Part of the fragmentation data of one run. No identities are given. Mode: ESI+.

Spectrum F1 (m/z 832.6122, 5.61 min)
774.5628 999
184.0730 417
687.4930 101
676.4691 81
647.4481 73
550.3589 58
788.4953 40
632.4395 39
563.3598 37
424.2282 36

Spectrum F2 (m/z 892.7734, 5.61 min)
615.5208 999
614.5208 318
613.5165 172
875.5476 103
429.3740 74
165.0912 58
875.5761 48
327.2908 41
328.2961 34
892.7609 32

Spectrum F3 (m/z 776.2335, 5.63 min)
776.2320 999
593.4534 945
717.4465 922
355.0726 508
371.0993 421
184.0715 288
429.0854 233
445.1198 232
730.5340 221
281.0523 206

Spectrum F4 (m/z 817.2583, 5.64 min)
817.2518 999
730.5479 790
759.5589 263
219.1748 214
184.0730 175
758.5667 163
59.0635 159
752.4882 156
179.1033 120
782.5140 102

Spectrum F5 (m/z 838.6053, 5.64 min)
780.5488 999
838.6034 160
184.0722 115
753.5236 61

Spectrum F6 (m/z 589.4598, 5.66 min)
589.4601 999
395.0770 280
201.0443 258
59.0616 143
529.3566 48
427.0259 22
139.1224 12
196.0466 11
426.9923 11
427.0113 11

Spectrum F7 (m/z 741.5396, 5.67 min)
741.5471 999
682.4742 235
730.5416 207
558.4816 143
184.0751 66
693.4346 41
569.4373 26
724.5487 24
600.4924 20
730.5895 19

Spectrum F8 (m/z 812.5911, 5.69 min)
754.5323 999
812.5800 357
184.0726 148
627.5298 60
752.5037 14
752.5294 14
502.3322 11

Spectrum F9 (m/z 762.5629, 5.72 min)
762.5533 999
184.0729 154
621.4834 135
704.5260 69
704.5924 12
704.5701 10
573.4877 9
551.5020 8
335.2581 7
760.1103 6

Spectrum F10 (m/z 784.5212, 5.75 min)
219.1741 999
184.0739 361
203.1436 75
185.0756 58
756.5209 45
601.4837 43
186.0764 41
756.5646 36
725.4728 35
767.5263 24

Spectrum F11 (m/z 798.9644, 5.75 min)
411.0499 999
184.0774 532
217.0172 498
605.0913 214
768.9971 148
740.5869 109
219.1742 99
496.3640 60
605.0725 49
587.0512 32

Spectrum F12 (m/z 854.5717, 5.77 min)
854.5627 999
577.5171 618
184.0734 137
837.5428 82
794.5016 12

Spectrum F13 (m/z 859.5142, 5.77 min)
801.5794 999
283.0194 215
184.0732 189
219.1752 139
784.5211 113
577.5135 88
800.5839 87
665.5193 84
806.4864 63
854.5689 54

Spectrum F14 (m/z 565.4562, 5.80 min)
371.0550 999
565.4556 420
195.0364 306
489.3898 297
59.0627 115
329.0057 103
429.3742 103
116.9693 48
310.9931 42
353.0510 36

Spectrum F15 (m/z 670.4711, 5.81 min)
653.4397 999
670.4650 703
105.0712 144
413.3210 120
533.3856 80
635.4162 54
371.1253 27
283.2567 24
185.0915 21
267.2628 20

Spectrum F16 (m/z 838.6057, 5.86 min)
780.5505 999
838.6032 141
184.0736 129

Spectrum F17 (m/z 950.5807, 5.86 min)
756.5509 999
950.5772 263
184.0730 104

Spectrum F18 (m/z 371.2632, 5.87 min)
371.2654 999
362.2554 493
264.2731 274
162.9445 237
118.9176 139
239.1377 117
268.2667 96
116.9803 73
195.0322 59
362.2896 48

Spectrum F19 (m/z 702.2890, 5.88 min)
184.0743 999
684.5422 107
371.1017 59
267.0024 33
185.0750 28
684.5699 27

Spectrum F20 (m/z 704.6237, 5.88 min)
184.0749 999
185.0774 390
686.5671 150
125.0015 89
702.3232 82
184.9646 77
86.0991 38
184.8517 37
166.0638 16
503.5030 15

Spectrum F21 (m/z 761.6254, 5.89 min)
703.5714 999
184.0740 311
761.6191 127
685.5605 12
701.3118 11

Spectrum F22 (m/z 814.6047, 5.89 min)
756.5503 999
184.0739 147
814.6043 141

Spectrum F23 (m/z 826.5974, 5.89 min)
768.5523 999
826.5947 428
184.0734 193
808.5820 79
756.5654 24
756.5261 21
808.6210 15
768.6113 15
632.4307 11

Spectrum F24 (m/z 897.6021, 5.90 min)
703.5731 999
184.0740 188
897.5989 178
685.5565 10

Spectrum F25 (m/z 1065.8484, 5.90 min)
703.5754 999
725.5574 671
184.0737 192
666.4907 104
704.5616 84
666.4609 53
542.4719 49
726.5690 28
685.5433 22
704.6197 11

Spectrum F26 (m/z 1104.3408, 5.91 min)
703.5686 999
725.5551 806
1104.3383 269
666.4770 177
184.0716 157
802.5192 147
780.5490 105
726.5565 85
802.5492 68
542.4944 60

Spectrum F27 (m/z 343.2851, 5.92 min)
264.2669 999
184.0728 946
240.2319 289
343.2892 212
125.0012 165
326.2974 118
236.2301 101
264.2999 89
265.2679 67
86.0951 43

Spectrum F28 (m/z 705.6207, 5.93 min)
184.0737 999
185.0764 477
186.0778 228
687.5654 80
703.3177 43
125.0002 41
86.0979 19

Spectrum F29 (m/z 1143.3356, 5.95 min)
703.5735 999
725.5536 793
704.5762 451
627.5294 388
804.5507 173
726.5450 170
726.5760 170
184.0737 162
779.5228 159
666.4990 112

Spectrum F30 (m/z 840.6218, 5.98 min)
782.5650 999
840.6191 136
184.0744 129
780.0558 11

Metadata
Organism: Homo sapiens
Sample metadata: clinical group: treatment-resistant depression; method: QTOF positive mode; treatment: electroconvulsive therapy; material: blood plasma; time: about 3 weeks, before tenth ECT
Title: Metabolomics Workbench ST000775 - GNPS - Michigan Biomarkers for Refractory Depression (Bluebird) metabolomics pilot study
